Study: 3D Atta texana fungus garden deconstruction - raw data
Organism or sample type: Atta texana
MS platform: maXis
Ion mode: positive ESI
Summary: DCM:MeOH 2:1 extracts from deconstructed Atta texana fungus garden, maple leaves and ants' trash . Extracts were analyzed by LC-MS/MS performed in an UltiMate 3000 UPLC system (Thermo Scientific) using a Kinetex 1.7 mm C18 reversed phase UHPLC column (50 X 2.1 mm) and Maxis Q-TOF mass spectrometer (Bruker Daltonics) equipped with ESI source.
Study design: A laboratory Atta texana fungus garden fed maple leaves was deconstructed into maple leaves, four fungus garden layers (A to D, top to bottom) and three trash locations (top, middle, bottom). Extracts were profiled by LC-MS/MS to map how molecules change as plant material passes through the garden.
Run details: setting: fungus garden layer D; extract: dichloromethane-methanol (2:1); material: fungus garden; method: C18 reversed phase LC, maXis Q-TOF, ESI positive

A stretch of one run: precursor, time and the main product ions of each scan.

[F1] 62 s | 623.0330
|m/z|rel_int|
|---:|---:|
|289.9434|54|
|329.9595|43|
|331.9535|121|
|333.9498|49|
|351.9602|83|
|353.9561|58|
|393.9703|201|
|395.9658|47|
|413.9750|151|
|415.9744|99|
|455.9872|219|
|457.9794|57|
|475.9948|223|
|477.9899|370|
|478.9857|53|
|540.0057|1000|
|541.0093|116|
|558.0173|347|
|623.0311|932|

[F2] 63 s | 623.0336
|m/z|rel_int|
|---:|---:|
|204.9744|43|
|269.9363|47|
|287.9485|63|
|289.9419|67|
|290.9272|47|
|331.9537|131|
|333.9478|53|
|351.9592|87|
|352.9435|43|
|353.9560|56|
|373.9621|56|
|393.9710|224|
|413.9749|156|
|415.9715|146|
|455.9840|192|
|457.9836|61|
|475.9919|202|
|477.9891|380|
|478.9908|55|
|540.0056|1000|
|541.0096|132|
|558.0173|281|
|623.0320|996|

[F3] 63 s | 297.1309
|m/z|rel_int|
|---:|---:|
|95.0490|30|
|120.0821|41|
|123.0377|37|
|133.0646|28|
|136.0746|32|
|136.1214|27|
|155.0691|36|
|160.1036|33|
|162.0965|47|
|164.9978|24|
|165.0239|23|
|167.0719|28|
|172.0779|28|
|188.1026|23|
|193.0850|33|
|205.0534|28|
|208.1010|41|
|215.0484|23|
|216.0039|28|
|218.1256|40|
|222.1209|33|
|236.1326|32|
|241.0083|26|
|244.1155|23|
|247.0421|27|
|279.1275|38|
|295.1259|64|
|297.1320|1000|

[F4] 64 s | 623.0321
|m/z|rel_int|
|---:|---:|
|269.9371|45|
|289.9463|55|
|290.9257|40|
|291.9359|42|
|331.9547|111|
|351.9590|85|
|353.9550|49|
|393.9707|175|
|395.9674|40|
|413.9781|144|
|415.9722|155|
|416.9562|40|
|455.9887|166|
|457.9840|71|
|475.9942|250|
|477.9900|380|
|540.0058|970|
|541.0114|112|
|558.0174|317|
|623.0319|1000|

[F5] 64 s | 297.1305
|m/z|rel_int|
|---:|---:|
|107.0499|29|
|113.0331|27|
|120.0819|41|
|122.0648|25|
|127.0763|25|
|134.0961|25|
|137.0671|43|
|143.0874|26|
|157.0213|46|
|159.0486|29|
|163.0600|29|
|165.0853|71|
|166.0874|32|
|183.0791|44|
|210.0659|32|
|215.1039|30|
|217.0803|60|
|231.1192|31|
|239.0533|29|
|246.0322|50|
|252.1180|28|
|255.0580|40|
|259.1093|26|
|279.1158|53|
|280.1240|28|
|281.0967|49|
|295.1126|75|
|297.1297|1000|

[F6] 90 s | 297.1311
|m/z|rel_int|
|---:|---:|
|116.9654|78|
|119.0500|92|
|120.0748|135|
|121.0640|83|
|123.0759|102|
|135.0415|78|
|136.0776|139|
|137.0594|76|
|147.0790|104|
|165.0174|175|
|165.0415|128|
|175.1138|94|
|187.0663|133|
|193.0850|82|
|193.9769|90|
|203.0371|81|
|207.0662|130|
|223.0845|84|
|235.1061|137|
|235.1414|137|
|237.0735|111|
|239.0928|78|
|253.1130|82|
|257.2512|77|
|265.0477|82|
|278.1730|94|
|295.1121|220|
|297.1297|1000|

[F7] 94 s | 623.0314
|m/z|rel_int|
|---:|---:|
|269.9377|60|
|287.9498|65|
|289.9418|92|
|290.9298|48|
|291.9380|55|
|329.9591|45|
|331.9545|120|
|333.9499|45|
|351.9579|92|
|353.9580|62|
|371.9671|43|
|373.9625|49|
|393.9715|222|
|413.9767|167|
|415.9727|167|
|455.9870|210|
|457.9839|91|
|475.9937|238|
|477.9893|379|
|478.9872|45|
|540.0071|1000|
|541.0096|116|
|558.0168|318|
|559.0167|52|
|623.0338|889|

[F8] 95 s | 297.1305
|m/z|rel_int|
|---:|---:|
|96.0548|117|
|133.0683|107|
|135.0792|147|
|150.0847|135|
|151.0418|110|
|151.0748|109|
|175.0761|136|
|176.0668|120|
|181.0887|245|
|182.0061|246|
|184.0399|87|
|187.1102|86|
|189.0601|113|
|192.1029|113|
|193.0841|104|
|194.0378|96|
|197.0812|81|
|199.0804|87|
|200.0300|93|
|207.0997|90|
|217.1508|80|
|245.0781|114|
|265.0623|81|
|278.1007|99|
|279.1189|85|
|281.1187|111|
|295.1174|215|
|297.1331|1000|

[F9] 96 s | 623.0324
|m/z|rel_int|
|---:|---:|
|125.9914|46|
|204.9734|49|
|269.9383|49|
|274.9315|42|
|289.9452|71|
|290.9302|64|
|311.9472|40|
|331.9562|132|
|351.9599|88|
|353.9562|56|
|391.9713|42|
|393.9705|218|
|395.9661|55|
|413.9776|152|
|415.9721|151|
|455.9889|207|
|457.9839|82|
|475.9940|250|
|476.9986|44|
|477.9901|388|
|478.9982|53|
|540.0077|1000|
|541.0088|92|
|558.0182|300|
|559.0214|52|
|623.0337|937|

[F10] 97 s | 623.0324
|m/z|rel_int|
|---:|---:|
|269.9404|46|
|287.9504|48|
|289.9453|111|
|290.9284|53|
|291.9402|48|
|309.9522|44|
|329.9582|64|
|331.9538|140|
|333.9526|54|
|351.9615|118|
|353.9598|57|
|373.9638|50|
|393.9709|243|
|395.9667|59|
|413.9770|164|
|415.9750|151|
|455.9883|210|
|457.9858|83|
|475.9940|273|
|477.9903|385|
|478.9904|53|
|540.0069|1000|
|541.0093|130|
|558.0167|319|
|559.0274|50|
|623.0322|888|

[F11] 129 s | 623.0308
|m/z|rel_int|
|---:|---:|
|269.9373|42|
|287.9474|42|
|289.9448|62|
|291.9392|45|
|329.9594|41|
|331.9560|128|
|351.9591|91|
|352.9451|43|
|353.9561|57|
|373.9641|43|
|393.9710|222|
|395.9653|43|
|413.9767|148|
|415.9727|140|
|455.9867|204|
|457.9837|100|
|475.9925|217|
|477.9883|390|
|478.9919|43|
|540.0055|1000|
|541.0085|111|
|558.0170|333|
|623.0306|860|

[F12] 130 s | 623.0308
|m/z|rel_int|
|---:|---:|
|269.9384|43|
|289.9425|63|
|290.9245|59|
|329.9581|44|
|331.9532|133|
|351.9601|77|
|353.9539|45|
|373.9634|51|
|391.9753|48|
|393.9712|222|
|413.9774|133|
|415.9741|131|
|455.9860|190|
|457.9834|62|
|475.9938|226|
|477.9880|339|
|478.9843|46|
|540.0044|1000|
|541.0084|111|
|558.0171|321|
|559.0154|48|
|623.0300|863|

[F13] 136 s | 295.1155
|m/z|rel_int|
|---:|---:|
|111.0789|122|
|119.0864|187|
|127.0783|250|
|131.0815|122|
|139.0437|147|
|139.1145|186|
|145.1026|147|
|147.0789|288|
|157.1047|162|
|159.0842|176|
|163.1204|186|
|165.0918|119|
|171.0821|145|
|187.0630|150|
|187.1127|199|
|189.0963|149|
|196.0885|124|
|204.1357|150|
|205.1166|172|
|221.1136|133|
|223.1365|133|
|231.0542|175|
|233.1170|146|
|236.0900|129|
|260.2004|119|
|279.1191|315|
|280.1168|153|
|295.1148|1000|

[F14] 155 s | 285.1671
|m/z|rel_int|
|---:|---:|
|95.0871|61|
|105.0709|45|
|109.0638|72|
|111.0796|47|
|119.0841|42|
|121.1015|42|
|123.0822|46|
|125.0591|51|
|127.0361|46|
|135.0800|85|
|135.1185|44|
|145.1008|66|
|149.0986|95|
|161.0965|54|
|163.0777|53|
|163.1142|78|
|173.0956|102|
|177.0897|69|
|179.1030|42|
|181.0867|70|
|189.0898|43|
|191.1069|90|
|192.1075|43|
|203.1047|56|
|205.1180|56|
|207.1006|50|
|283.1505|90|
|285.1664|1000|

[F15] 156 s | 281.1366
|m/z|rel_int|
|---:|---:|
|95.0505|45|
|105.0697|70|
|107.0856|48|
|108.0427|58|
|109.0682|45|
|119.0860|60|
|124.0847|69|
|135.0797|37|
|137.0585|40|
|137.0974|41|
|142.0776|50|
|143.0889|38|
|156.0127|81|
|159.0792|46|
|161.0958|48|
|167.0680|44|
|177.0889|40|
|177.1276|78|
|179.1066|45|
|191.1057|73|
|194.1203|38|
|204.0430|79|
|205.1241|56|
|213.1140|68|
|216.1761|40|
|247.1373|40|
|279.1013|36|
|281.1349|1000|

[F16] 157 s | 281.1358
|m/z|rel_int|
|---:|---:|
|119.0866|129|
|121.0650|92|
|121.1070|94|
|124.0861|160|
|125.0599|77|
|135.0830|176|
|139.0768|103|
|145.1016|133|
|149.0937|120|
|153.0914|101|
|157.1017|96|
|159.0803|152|
|161.0952|80|
|165.0943|98|
|173.0931|74|
|175.1088|106|
|183.1154|97|
|191.1082|93|
|201.0490|85|
|203.1126|78|
|204.0411|112|
|207.1015|160|
|219.1098|81|
|221.1204|156|
|244.1741|107|
|262.1759|117|
|265.1459|107|
|281.1375|1000|

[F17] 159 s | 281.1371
|m/z|rel_int|
|---:|---:|
|99.0458|168|
|107.0859|119|
|119.0868|112|
|120.0835|238|
|131.0834|121|
|133.0645|149|
|133.1033|139|
|135.0811|335|
|143.0879|186|
|145.1030|146|
|147.0783|118|
|151.0729|185|
|157.1056|125|
|159.0834|122|
|161.0941|234|
|163.0825|113|
|173.0944|125|
|187.0737|178|
|189.0867|143|
|191.1425|119|
|195.1065|139|
|204.0407|204|
|205.0820|141|
|219.0963|156|
|239.1247|180|
|264.0939|132|
|265.1384|123|
|281.1347|1000|

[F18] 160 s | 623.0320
|m/z|rel_int|
|---:|---:|
|287.9480|48|
|289.9452|77|
|290.9261|42|
|291.9377|60|
|329.9568|52|
|331.9532|142|
|349.9650|40|
|351.9595|94|
|353.9536|49|
|373.9641|50|
|393.9701|251|
|413.9763|158|
|415.9713|129|
|455.9863|201|
|457.9851|65|
|475.9932|240|
|477.9882|399|
|540.0049|1000|
|541.0096|101|
|558.0156|336|
|559.0181|50|
|623.0301|819|

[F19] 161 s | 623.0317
|m/z|rel_int|
|---:|---:|
|269.9380|45|
|274.9334|47|
|289.9452|61|
|290.9261|56|
|291.9386|44|
|311.9459|41|
|325.1611|41|
|329.9570|49|
|331.9524|128|
|333.9482|48|
|351.9600|96|
|353.9578|45|
|373.9603|52|
|393.9692|242|
|395.9702|50|
|413.9753|135|
|415.9715|125|
|455.9850|205|
|457.9785|66|
|475.9921|257|
|477.9865|390|
|478.9895|47|
|540.0034|1000|
|541.0078|115|
|558.0154|346|
|623.0280|884|

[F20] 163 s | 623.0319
|m/z|rel_int|
|---:|---:|
|125.9919|42|
|281.1360|41|
|287.9491|51|
|289.9444|103|
|290.9281|66|
|291.9382|65|
|309.9510|50|
|311.9502|45|
|323.1453|44|
|329.9626|59|
|331.9526|106|
|351.9630|104|
|352.9438|44|
|353.9572|49|
|367.1746|43|
|393.9712|261|
|395.9687|53|
|413.9788|179|
|415.9724|129|
|455.9920|228|
|457.9861|68|
|475.9952|293|
|477.9906|428|
|478.9976|48|
|540.0105|1000|
|541.0139|120|
|558.0179|357|
|623.0364|903|

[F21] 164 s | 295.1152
|m/z|rel_int|
|---:|---:|
|121.0620|138|
|123.0465|169|
|127.0808|119|
|131.0834|117|
|133.0648|189|
|133.1022|228|
|135.0796|173|
|137.0977|155|
|145.1039|115|
|151.1126|119|
|158.0953|122|
|163.1096|153|
|169.1032|161|
|175.0797|176|
|180.0632|118|
|191.1086|188|
|192.0337|144|
|205.1284|137|
|230.1579|189|
|233.1264|161|
|234.1483|128|
|235.1116|119|
|242.1510|116|
|251.1217|127|
|258.1859|142|
|276.1637|165|
|279.1176|139|
|295.1143|1000|

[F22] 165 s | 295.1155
|m/z|rel_int|
|---:|---:|
|95.0502|127|
|107.0491|98|
|137.0604|111|
|145.1050|140|
|147.1181|88|
|148.1120|118|
|149.0948|95|
|151.0796|99|
|159.1138|133|
|163.0736|153|
|169.0456|117|
|176.1134|106|
|178.1300|88|
|179.0675|163|
|186.1030|88|
|204.1438|128|
|219.1058|110|
|235.1461|91|
|251.1273|154|
|276.1529|111|
|276.1964|102|
|277.0987|167|
|277.1698|95|
|277.1925|110|
|278.1746|101|
|279.1252|225|
|293.1309|120|
|295.1170|1000|

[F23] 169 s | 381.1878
|m/z|rel_int|
|---:|---:|
|111.0812|44|
|120.0802|105|
|123.0830|49|
|125.0577|55|
|135.0847|51|
|145.1001|54|
|146.0990|43|
|161.0935|53|
|165.0900|62|
|171.1128|44|
|177.0903|51|
|179.1123|49|
|211.1074|59|
|213.1245|44|
|217.1222|44|
|221.0882|44|
|241.1603|49|
|243.0690|60|
|245.0861|50|
|271.1655|59|
|285.0872|98|
|313.0749|49|
|337.1606|45|
|364.1683|56|
|365.1746|49|
|379.1390|89|
|379.1733|85|
|381.1869|1000|

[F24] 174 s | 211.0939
|m/z|rel_int|
|---:|---:|
|140.0491|63|
|167.0598|146|
|168.0650|49|
|185.0713|1000|
|186.0731|113|

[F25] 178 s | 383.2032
|m/z|rel_int|
|---:|---:|
|95.0513|37|
|123.0791|41|
|137.0576|40|
|139.0747|40|
|145.1021|47|
|147.0815|57|
|149.0938|39|
|153.0542|44|
|157.0970|49|
|161.0986|46|
|163.0733|38|
|165.0879|56|
|171.0818|52|
|191.1095|70|
|195.1055|44|
|205.1260|56|
|209.1297|37|
|225.1172|39|
|227.1399|40|
|235.1307|55|
|256.1024|38|
|321.1655|69|
|339.1577|40|
|363.1805|67|
|365.1541|45|
|365.1958|122|
|381.1884|651|
|383.2023|1000|

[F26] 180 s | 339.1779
|m/z|rel_int|
|---:|---:|
|99.0444|95|
|123.0821|86|
|135.0805|124|
|137.0932|86|
|145.1017|96|
|149.0947|183|
|153.0934|84|
|157.1037|77|
|161.0990|164|
|171.1130|107|
|175.0735|95|
|177.0897|91|
|178.0912|77|
|179.1035|78|
|183.1166|102|
|191.1029|104|
|193.1217|86|
|195.1008|102|
|203.1061|87|
|229.1250|91|
|247.1316|104|
|303.1237|86|
|320.1767|119|
|321.1277|157|
|321.1857|76|
|323.1758|106|
|337.1570|227|
|339.1772|1000|

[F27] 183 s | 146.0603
|m/z|rel_int|
|---:|---:|
|105.0749|81|
|115.0563|50|
|117.0569|1000|
|118.0659|932|
|119.0668|116|
|129.0460|81|

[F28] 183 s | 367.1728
|m/z|rel_int|
|---:|---:|
|109.0663|61|
|123.0825|83|
|131.0865|80|
|135.0814|128|
|139.0737|90|
|145.1027|143|
|149.0629|59|
|149.0949|95|
|151.1142|80|
|157.1043|59|
|161.0961|77|
|171.1176|80|
|183.1046|75|
|189.1240|83|
|191.1061|108|
|195.1095|62|
|205.1225|99|
|215.1065|77|
|223.0975|62|
|259.1678|64|
|262.1467|92|
|305.1673|97|
|347.1492|68|
|349.1609|59|
|350.1571|91|
|351.1409|66|
|365.1564|419|
|367.1702|1000|

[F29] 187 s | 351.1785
|m/z|rel_int|
|---:|---:|
|105.0703|71|
|109.0675|74|
|119.0835|78|
|123.0800|107|
|131.0833|65|
|133.0997|97|
|163.0698|53|
|175.1134|53|
|177.0876|53|
|189.0878|54|
|201.1259|95|
|209.1306|52|
|217.1235|60|
|230.1476|55|
|249.1514|63|
|288.1475|57|
|293.1323|61|
|295.1467|72|
|307.1432|52|
|316.2257|132|
|333.1339|70|
|333.1678|72|
|334.2378|96|
|335.1414|61|
|349.1255|56|
|349.1578|155|
|349.1969|54|
|351.1767|1000|

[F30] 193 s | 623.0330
|m/z|rel_int|
|---:|---:|
|269.9379|41|
|287.9467|41|
|289.9406|75|
|290.9269|45|
|291.9363|41|
|325.1960|105|
|331.9524|118|
|351.9604|89|
|353.9557|50|
|393.9687|226|
|395.9672|41|
|413.9754|155|
|415.9731|155|
|455.9869|184|
|457.9825|64|
|475.9913|204|
|477.9884|303|
|478.9880|42|
|540.0042|1000|
|541.0084|107|
|558.0156|333|
|623.0303|854|
